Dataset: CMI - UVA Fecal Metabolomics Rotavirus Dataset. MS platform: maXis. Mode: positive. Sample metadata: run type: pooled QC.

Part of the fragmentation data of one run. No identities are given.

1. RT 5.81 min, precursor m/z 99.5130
mz: 77.999; 79.001; 79.997; 86.021; 87.004; 88.005; 88.122; 89.002; 89.019; 91.011; 93.058; 96.008; 97.010; 97.030; 98.008
INTENSITY: 186; 64; 75; 71; 749; 694; 24; 173; 103; 62; 79; 433; 999; 149; 70

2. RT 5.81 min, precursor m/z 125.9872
mz: 82.065; 84.960; 85.964; 96.895; 102.965; 110.978
INTENSITY: 175; 999; 211; 54; 229; 148

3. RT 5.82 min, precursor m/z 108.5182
mz: 87.005; 88.005; 90.019; 90.902; 92.001; 96.010; 97.010; 98.012; 106.013; 107.014
INTENSITY: 999; 71; 90; 31; 62; 704; 175; 139; 123; 117

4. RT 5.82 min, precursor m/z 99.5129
mz: 78.998; 79.017; 87.005; 88.005; 90.945; 96.011; 97.010; 98.007
INTENSITY: 295; 178; 539; 527; 84; 138; 999; 490

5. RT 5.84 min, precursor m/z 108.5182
mz: 77.997; 79.995; 82.000; 85.022; 86.009; 87.004; 89.000; 95.012; 96.009; 97.012; 97.874; 98.015; 99.948; 104.019; 105.013; 106.016
INTENSITY: 256; 30; 46; 75; 83; 999; 70; 236; 634; 167; 64; 222; 46; 85; 129; 135

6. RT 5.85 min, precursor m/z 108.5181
mz: 77.999; 79.018; 86.006; 86.870; 87.004; 88.002; 88.025; 90.903; 95.011; 96.010; 97.008; 98.015; 99.004; 103.965; 105.013; 106.002
INTENSITY: 359; 92; 150; 74; 999; 162; 105; 70; 162; 781; 86; 105; 49; 51; 105; 82

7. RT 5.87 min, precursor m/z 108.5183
mz: 77.994; 79.018; 86.006; 87.004; 88.005; 90.899; 94.012; 94.030; 95.009; 96.009; 96.035; 97.011; 97.027; 98.010; 105.017; 105.038; 105.937; 106.015; 107.017
INTENSITY: 146; 85; 294; 851; 202; 120; 94; 150; 75; 999; 113; 139; 103; 99; 348; 94; 59; 160; 101

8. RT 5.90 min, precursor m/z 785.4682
mz: 89.057; 126.036; 128.070; 140.056; 180.979; 199.066; 234.195; 243.087; 249.201; 257.133; 271.149; 289.051; 291.158; 323.205; 326.783; 380.118; 412.811; 463.214; 476.711; 598.982; 614.754; 632.576; 663.856; 670.663; 757.499; 782.418; 782.509; 785.465
INTENSITY: 97; 37; 56; 48; 45; 53; 46; 68; 62; 39; 37; 60; 54; 42; 42; 59; 57; 49; 53; 73; 71; 53; 54; 56; 57; 48; 94; 999

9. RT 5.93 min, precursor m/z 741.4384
mz: 86.095; 87.101; 133.091; 169.873; 177.111; 178.020; 179.124; 195.105; 213.125; 225.105; 247.076; 268.165; 332.132; 340.122; 430.789; 437.803; 447.225; 459.235; 462.028; 474.158; 565.521; 566.515; 718.457; 737.494; 739.123; 739.460; 739.791; 741.438
INTENSITY: 27; 28; 26; 28; 38; 27; 31; 40; 26; 29; 53; 30; 26; 38; 26; 27; 28; 40; 34; 26; 51; 57; 29; 46; 38; 132; 80; 999

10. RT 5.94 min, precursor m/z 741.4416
mz: 80.947; 118.082; 129.105; 159.076; 166.091; 176.041; 180.858; 193.086; 200.866; 283.050; 308.912; 315.191; 318.801; 369.123; 405.962; 410.790; 425.236; 430.401; 551.502; 565.515; 566.518; 594.579; 655.926; 688.795; 733.124; 739.451; 739.496; 741.444
INTENSITY: 51; 46; 42; 44; 48; 77; 60; 42; 52; 47; 44; 44; 52; 44; 43; 44; 51; 46; 44; 62; 68; 46; 52; 43; 47; 85; 90; 999

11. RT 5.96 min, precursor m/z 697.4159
mz: 86.099; 87.045; 89.061; 95.086; 137.030; 165.094; 171.095; 183.055; 184.069; 191.108; 229.098; 233.208; 271.116; 273.172; 279.119; 296.820; 300.035; 367.261; 373.784; 404.748; 409.717; 508.992; 551.248; 556.152; 618.482; 622.750; 693.941; 697.418
INTENSITY: 27; 33; 29; 29; 32; 25; 29; 35; 26; 25; 31; 45; 26; 30; 29; 26; 27; 30; 28; 25; 24; 26; 32; 26; 36; 30; 29; 999

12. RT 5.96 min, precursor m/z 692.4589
mz: 108.992; 133.085; 137.169; 147.082; 152.088; 155.013; 161.080; 165.092; 177.114; 233.186; 251.088; 259.206; 271.116; 277.216; 298.026; 301.145; 322.920; 324.764; 331.168; 340.741; 376.737; 486.125; 515.073; 515.174; 632.258; 632.997; 646.853; 692.466
INTENSITY: 230; 251; 138; 282; 195; 154; 225; 195; 184; 425; 169; 149; 195; 190; 230; 261; 184; 164; 159; 169; 138; 154; 164; 149; 169; 164; 149; 999

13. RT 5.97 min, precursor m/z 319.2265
mz: 104.094; 159.013; 162.967; 171.035; 191.873; 205.088; 219.216; 234.939; 238.835; 279.901; 286.922; 319.224
INTENSITY: 208; 108; 112; 108; 54; 183; 154; 150; 100; 121; 196; 999

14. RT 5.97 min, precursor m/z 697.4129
mz: 80.949; 136.075; 139.894; 155.008; 155.033; 163.080; 164.996; 189.044; 199.097; 201.002; 212.926; 266.024; 271.154; 342.750; 371.934; 373.981; 396.908; 494.945; 496.153; 531.109; 536.425; 576.705; 620.556; 625.327; 635.703; 693.459; 694.465; 697.415
INTENSITY: 47; 41; 63; 41; 44; 51; 53; 57; 56; 46; 44; 56; 47; 38; 69; 44; 47; 51; 51; 54; 40; 43; 43; 94; 54; 109; 44; 999

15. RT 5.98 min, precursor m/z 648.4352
mz: 91.057; 133.085; 135.081; 138.161; 147.081; 174.927; 175.035; 205.110; 205.874; 214.892; 233.166; 234.196; 246.122; 304.934; 309.193; 321.248; 322.246; 322.824; 350.017; 355.365; 365.265; 403.201; 489.071; 539.751; 553.885; 581.314; 604.412; 648.430
INTENSITY: 114; 117; 120; 84; 101; 140; 107; 107; 117; 126; 152; 263; 149; 156; 107; 126; 91; 104; 88; 130; 91; 88; 97; 94; 94; 178; 191; 999

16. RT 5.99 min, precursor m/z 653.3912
mz: 83.085; 88.046; 89.060; 138.093; 160.990; 170.091; 174.979; 175.074; 191.133; 213.122; 216.065; 236.955; 257.143; 278.221; 284.933; 300.185; 301.153; 304.118; 320.730; 435.240; 438.872; 533.177; 547.637; 573.194; 581.287; 650.443; 651.322; 653.388
INTENSITY: 22; 25; 25; 24; 20; 22; 33; 20; 22; 36; 37; 30; 22; 22; 26; 22; 23; 25; 22; 24; 30; 28; 24; 28; 25; 40; 35; 999

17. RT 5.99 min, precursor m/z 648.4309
mz: 131.068; 159.030; 163.078; 165.088; 191.000; 205.104; 209.120; 233.190; 243.084; 253.142; 279.166; 303.120; 320.104; 328.078; 353.151; 365.278; 373.908; 432.962; 450.093; 519.262; 520.932; 581.295; 581.993; 582.884; 603.415; 620.837; 628.088; 648.428
INTENSITY: 458; 597; 555; 638; 472; 638; 611; 999; 513; 541; 555; 597; 500; 472; 555; 888; 500; 624; 472; 472; 555; 472; 513; 486; 583; 583; 472; 999

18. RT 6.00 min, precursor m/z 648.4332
mz: 89.061; 121.067; 148.086; 149.091; 165.091; 177.001; 177.109; 184.874; 189.128; 214.119; 216.860; 233.071; 242.927; 250.138; 259.183; 287.155; 299.089; 301.151; 321.316; 366.250; 420.182; 438.796; 445.067; 464.282; 497.872; 501.016; 636.608; 648.431
INTENSITY: 275; 149; 123; 108; 111; 182; 126; 134; 104; 126; 126; 126; 119; 119; 115; 115; 141; 130; 152; 130; 141; 123; 123; 141; 134; 111; 134; 999

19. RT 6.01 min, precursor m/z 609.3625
mz: 111.037; 139.039; 155.030; 184.109; 199.055; 217.994; 223.061; 233.192; 268.315; 286.938; 287.106; 299.142; 313.949; 318.894; 337.215; 353.196; 376.171; 400.925; 437.221; 456.387; 460.953; 465.046; 497.239; 518.577; 534.082; 564.345; 593.384; 609.363
INTENSITY: 30; 27; 39; 18; 33; 20; 16; 26; 20; 22; 23; 20; 21; 16; 21; 18; 22; 30; 20; 17; 27; 26; 25; 27; 22; 27; 27; 999

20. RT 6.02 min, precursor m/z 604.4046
mz: 89.056; 107.087; 113.965; 117.067; 121.065; 136.109; 142.885; 161.083; 165.088; 177.115; 211.139; 212.968; 227.100; 233.190; 243.019; 253.122; 267.112; 344.331; 389.779; 390.027; 418.301; 433.941; 448.699; 475.274; 486.037; 530.998; 543.798; 561.391
INTENSITY: 562; 492; 408; 577; 450; 450; 464; 492; 478; 535; 562; 422; 436; 999; 394; 506; 408; 436; 591; 492; 464; 506; 408; 717; 520; 535; 562; 774

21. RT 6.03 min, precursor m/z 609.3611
mz: 123.081; 139.893; 155.033; 166.094; 226.065; 255.123; 266.777; 277.221; 294.793; 322.249; 324.934; 333.835; 342.771; 355.708; 359.172; 360.206; 362.868; 374.181; 384.795; 402.904; 419.196; 455.319; 483.149; 497.218; 563.345; 563.955; 607.138; 609.358
INTENSITY: 65; 62; 71; 43; 40; 62; 47; 67; 101; 43; 55; 40; 46; 44; 92; 52; 57; 52; 41; 62; 81; 54; 55; 47; 55; 52; 63; 999

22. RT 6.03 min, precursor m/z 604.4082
mz: 117.959; 119.088; 121.062; 133.071; 135.077; 138.957; 139.006; 147.081; 170.054; 181.999; 184.116; 189.020; 228.998; 230.861; 234.194; 249.138; 276.830; 277.214; 297.172; 308.849; 368.971; 404.245; 448.776; 491.159; 498.502; 507.268; 559.359; 604.407
INTENSITY: 166; 192; 172; 172; 197; 247; 237; 272; 156; 172; 247; 166; 177; 172; 323; 166; 187; 207; 207; 177; 282; 166; 247; 156; 202; 197; 177; 999

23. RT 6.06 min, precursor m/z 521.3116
mz: 95.009; 122.975; 125.030; 134.091; 145.186; 156.985; 171.061; 183.070; 184.979; 199.058; 203.069; 212.003; 217.084; 221.115; 255.056; 265.115; 309.818; 337.170; 357.181; 404.762; 449.207; 451.485; 498.460; 507.498; 507.665; 510.015; 519.285; 521.308
INTENSITY: 38; 44; 44; 49; 41; 44; 39; 70; 61; 51; 50; 46; 49; 38; 51; 47; 42; 42; 59; 38; 45; 50; 46; 110; 45; 84; 98; 999

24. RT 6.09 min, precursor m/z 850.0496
mz: 124.080; 164.961; 195.114; 209.916; 225.931; 246.924; 247.935; 248.919; 250.912; 319.942; 411.943; 451.956; 482.001; 526.055; 543.960; 635.969; 655.967; 675.984; 744.541; 806.770; 808.001; 809.002; 810.014; 839.733; 850.056
INTENSITY: 22; 63; 24; 20; 24; 26; 22; 35; 21; 21; 52; 24; 24; 24; 45; 30; 28; 88; 20; 22; 999; 107; 41; 26; 115

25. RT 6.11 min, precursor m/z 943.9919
mz: 146.096; 183.042; 202.048; 208.159; 228.986; 265.172; 269.921; 293.882; 310.875; 383.804; 384.985; 388.720; 390.112; 391.917; 446.720; 464.809; 557.780; 572.006; 652.295; 666.024; 768.787; 787.476; 793.877; 828.415; 834.148; 837.919; 941.409; 943.982
INTENSITY: 271; 181; 114; 171; 133; 133; 109; 119; 105; 143; 143; 95; 100; 143; 238; 205; 162; 124; 152; 147; 119; 195; 100; 95; 247; 119; 138; 999

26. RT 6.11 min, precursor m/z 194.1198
mz: 83.929; 107.048; 123.045; 133.930; 135.044; 151.939; 151.993; 154.971; 159.020; 169.988; 172.979; 174.148; 194.119
INTENSITY: 92; 124; 136; 133; 114; 70; 76; 73; 120; 108; 70; 120; 999

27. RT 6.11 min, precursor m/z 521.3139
mz: 113.059; 139.891; 151.006; 156.991; 176.024; 183.095; 188.983; 193.046; 199.057; 212.889; 223.984; 229.076; 240.118; 258.889; 267.089; 271.891; 289.948; 292.951; 300.061; 302.105; 351.871; 371.227; 395.036; 398.257; 431.068; 451.489; 498.495; 498.795
INTENSITY: 899; 859; 879; 799; 519; 839; 599; 999; 759; 479; 439; 459; 659; 659; 659; 579; 439; 599; 459; 539; 659; 500; 759; 479; 519; 599; 519; 978

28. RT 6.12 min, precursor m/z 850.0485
mz: 75.004; 86.096; 89.057; 155.983; 175.990; 181.008; 185.118; 227.928; 229.924; 243.943; 245.941; 246.923; 248.918; 299.931; 320.920; 370.944; 391.955; 451.991; 537.250; 543.971; 583.959; 675.980; 731.924; 807.905; 808.000; 808.739; 808.994; 850.051
INTENSITY: 25; 22; 46; 22; 44; 22; 27; 102; 34; 31; 61; 59; 62; 27; 37; 25; 22; 29; 22; 30; 38; 84; 26; 25; 999; 32; 195; 85

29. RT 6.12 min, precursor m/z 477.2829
mz: 99.083; 111.007; 115.078; 116.961; 139.077; 141.072; 157.021; 159.025; 172.974; 177.975; 183.956; 217.113; 226.087; 235.197; 251.144; 276.947; 297.095; 307.093; 307.186; 311.908; 365.164; 371.792; 382.098; 394.812; 426.215; 439.182; 442.145; 451.088
INTENSITY: 393; 359; 471; 281; 314; 314; 359; 359; 415; 247; 292; 359; 471; 292; 572; 415; 516; 662; 292; 258; 999; 370; 460; 224; 314; 471; 292; 471

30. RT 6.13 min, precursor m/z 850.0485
mz: 183.955; 227.920; 245.942; 246.916; 248.916; 257.942; 299.911; 317.943; 318.937; 352.938; 391.934; 432.921; 523.955; 544.947; 563.982; 592.047; 655.973; 675.975; 693.983; 807.999; 808.998; 810.010; 850.050
INTENSITY: 20; 35; 45; 28; 25; 25; 31; 27; 21; 20; 25; 32; 41; 35; 24; 23; 58; 102; 47; 999; 164; 23; 154

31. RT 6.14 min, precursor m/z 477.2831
mz: 139.891; 140.057; 173.962; 179.970; 181.079; 188.907; 191.066; 194.213; 202.968; 204.840; 208.961; 221.117; 225.044; 280.882; 299.270; 320.967; 321.825; 333.036; 345.138; 345.806; 365.756; 397.098; 423.196; 433.196; 435.100; 469.480; 474.416; 477.280
INTENSITY: 90; 115; 84; 118; 132; 139; 139; 101; 115; 146; 115; 122; 108; 84; 77; 160; 101; 104; 125; 80; 77; 115; 132; 111; 160; 73; 77; 999

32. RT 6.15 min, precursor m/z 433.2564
mz: 80.949; 83.083; 91.058; 116.988; 133.932; 134.999; 137.095; 140.918; 157.889; 161.139; 175.053; 192.909; 205.935; 211.008; 229.062; 240.851; 248.255; 334.989; 335.017; 381.212; 386.798; 391.930; 404.263; 420.741; 430.313; 431.316; 431.350; 433.262
INTENSITY: 65; 114; 70; 111; 68; 87; 79; 68; 92; 100; 141; 108; 60; 108; 57; 103; 62; 57; 92; 95; 100; 62; 68; 100; 68; 65; 65; 999

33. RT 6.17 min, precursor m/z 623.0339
mz: 145.999; 186.963; 225.934; 227.927; 228.910; 229.921; 241.951; 243.944; 246.922; 247.936; 265.948; 267.941; 269.937; 285.948; 287.949; 289.946; 311.950; 329.961; 331.956; 353.963; 391.978; 393.970; 411.983; 475.994; 477.995; 540.002; 558.022; 623.030
INTENSITY: 176; 244; 192; 211; 537; 179; 211; 244; 215; 387; 338; 257; 231; 228; 238; 394; 218; 215; 612; 176; 247; 553; 218; 247; 205; 631; 280; 999

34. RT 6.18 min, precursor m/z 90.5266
mz: 84.947; 87.007; 87.030; 87.121; 88.004; 88.023
INTENSITY: 151; 181; 53; 87; 777; 999

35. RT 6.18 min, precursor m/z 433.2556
mz: 76.928; 82.945; 111.046; 126.960; 153.050; 156.995; 165.002; 176.997; 178.894; 184.836; 191.043; 197.923; 213.046; 264.886; 268.156; 272.995; 282.075; 284.847; 294.808; 325.987; 331.186; 331.215; 371.854; 373.774; 391.144; 430.350; 431.322; 433.254
INTENSITY: 90; 160; 147; 143; 151; 139; 131; 111; 102; 151; 135; 123; 98; 94; 106; 147; 106; 90; 86; 90; 102; 90; 123; 90; 98; 131; 164; 999

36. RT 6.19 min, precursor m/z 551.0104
mz: 76.932; 95.011; 115.964; 117.960; 128.944; 133.974; 135.972; 149.104; 149.985; 209.012; 229.920; 247.929; 363.405; 407.933; 415.973; 431.498; 451.504; 480.991; 481.501; 482.499; 496.981; 498.487; 507.493; 515.168; 525.994; 528.000; 537.005; 537.996
INTENSITY: 208; 965; 999; 672; 196; 230; 272; 200; 208; 196; 217; 238; 204; 157; 213; 179; 187; 221; 349; 289; 191; 259; 183; 183; 179; 536; 905; 434

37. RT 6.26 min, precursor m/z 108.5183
mz: 87.004; 88.953; 96.008; 97.012; 98.012; 106.014
INTENSITY: 999; 147; 820; 199; 438; 167

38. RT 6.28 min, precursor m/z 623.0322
mz: 178.117; 182.964; 185.957; 212.912; 226.042; 227.925; 243.943; 245.935; 247.938; 269.934; 287.946; 288.931; 289.942; 309.940; 310.996; 311.950; 331.952; 370.981; 393.972; 395.964; 413.975; 415.978; 455.989; 540.003; 555.099; 558.037; 620.398; 623.035
INTENSITY: 160; 166; 179; 182; 151; 556; 214; 267; 399; 151; 188; 192; 188; 154; 151; 214; 261; 148; 757; 286; 280; 201; 232; 188; 157; 229; 339; 999

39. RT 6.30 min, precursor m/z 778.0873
mz: 133.022; 147.083; 167.032; 205.927; 244.887; 245.942; 254.107; 270.800; 297.090; 297.925; 315.766; 315.950; 337.950; 368.709; 381.723; 409.724; 409.943; 418.228; 429.953; 445.077; 561.962; 608.331; 613.736; 684.695; 693.990; 694.992; 737.082; 774.413
INTENSITY: 147; 199; 134; 104; 160; 117; 121; 134; 151; 272; 138; 112; 156; 177; 173; 108; 121; 104; 177; 169; 164; 121; 104; 117; 999; 260; 182; 130

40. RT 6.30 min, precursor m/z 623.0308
mz: 93.031; 125.993; 128.048; 204.976; 212.918; 227.938; 228.918; 243.943; 244.924; 246.924; 247.935; 267.949; 274.939; 287.949; 290.930; 292.920; 307.001; 309.948; 311.952; 329.961; 331.953; 333.948; 351.961; 361.110; 413.976; 475.997; 540.008; 623.028
INTENSITY: 157; 143; 149; 291; 300; 146; 262; 279; 288; 143; 369; 235; 202; 461; 327; 229; 157; 256; 155; 205; 675; 160; 229; 143; 187; 464; 461; 999

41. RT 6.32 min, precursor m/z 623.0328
mz: 126.974; 166.009; 167.945; 208.928; 212.916; 227.928; 228.981; 229.918; 245.934; 246.915; 247.935; 261.918; 267.945; 269.942; 287.952; 289.939; 292.927; 311.857; 329.957; 393.966; 413.971; 415.978; 455.989; 475.987; 477.989; 540.018; 558.000; 623.033
INTENSITY: 152; 164; 152; 312; 412; 300; 164; 148; 535; 220; 192; 188; 228; 216; 180; 376; 268; 152; 208; 176; 172; 160; 184; 248; 280; 539; 204; 999

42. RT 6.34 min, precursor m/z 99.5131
mz: 76.019; 77.021; 79.015; 79.998; 82.066; 83.997; 87.006; 87.970; 88.004; 88.024; 89.003; 90.949; 92.952; 94.028; 96.011; 97.010; 98.008
INTENSITY: 45; 52; 88; 43; 44; 58; 313; 25; 385; 176; 138; 57; 89; 64; 213; 999; 189

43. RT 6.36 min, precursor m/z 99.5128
mz: 78.000; 78.997; 79.020; 83.996; 84.944; 87.006; 88.006; 89.005; 92.947; 96.011; 97.009; 98.006
INTENSITY: 174; 137; 90; 38; 42; 259; 464; 105; 60; 239; 999; 276

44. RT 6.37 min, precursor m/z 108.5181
mz: 77.002; 78.000; 86.005; 87.004; 88.004; 88.024; 89.003; 90.902; 95.014; 96.009; 96.049; 97.010; 98.011; 104.997; 105.011; 106.016; 107.013
INTENSITY: 127; 252; 263; 999; 110; 133; 113; 116; 150; 801; 88; 48; 232; 102; 144; 125; 102

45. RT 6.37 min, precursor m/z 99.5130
mz: 77.999; 79.000; 79.018; 79.996; 85.942; 87.004; 88.005; 89.003; 91.995; 96.010; 97.011; 98.007
INTENSITY: 82; 135; 60; 97; 53; 259; 480; 205; 51; 294; 999; 373

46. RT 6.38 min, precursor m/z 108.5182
mz: 78.000; 79.001; 82.997; 86.006; 87.005; 88.005; 89.006; 89.991; 94.946; 95.013; 96.009; 97.010; 98.007; 99.944; 104.019; 105.959; 106.014
INTENSITY: 302; 172; 184; 299; 999; 566; 184; 130; 184; 184; 731; 494; 256; 130; 195; 77; 241

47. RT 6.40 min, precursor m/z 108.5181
mz: 77.000; 77.998; 83.000; 86.007; 87.004; 88.005; 88.024; 89.003; 90.904; 94.017; 95.012; 96.009; 97.009; 97.994; 98.013; 105.014; 106.015; 107.007
INTENSITY: 56; 229; 49; 291; 999; 91; 51; 71; 63; 66; 39; 806; 344; 45; 140; 46; 289; 99

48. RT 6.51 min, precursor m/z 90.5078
mz: 78.948; 79.018; 85.023; 87.982; 88.005; 88.023; 88.081; 89.001
INTENSITY: 52; 283; 142; 138; 425; 999; 59; 138

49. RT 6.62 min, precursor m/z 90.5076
mz: 76.017; 78.000; 79.000; 80.924; 82.997; 87.005; 88.006; 89.002
INTENSITY: 216; 198; 175; 135; 180; 162; 999; 162

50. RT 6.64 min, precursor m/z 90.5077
mz: 77.972; 78.998; 83.999; 88.025; 88.861; 89.005
INTENSITY: 285; 439; 472; 999; 263; 637

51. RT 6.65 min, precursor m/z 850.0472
mz: 116.028; 153.992; 175.988; 187.952; 207.064; 214.032; 228.907; 245.936; 246.925; 247.932; 248.920; 267.099; 304.925; 317.939; 339.946; 361.039; 431.946; 482.006; 543.952; 563.967; 583.982; 635.972; 675.981; 808.001; 808.146; 808.915; 809.006; 850.044
INTENSITY: 21; 22; 30; 24; 29; 26; 21; 44; 47; 38; 39; 23; 26; 22; 28; 26; 22; 29; 37; 35; 32; 25; 63; 999; 27; 27; 199; 116
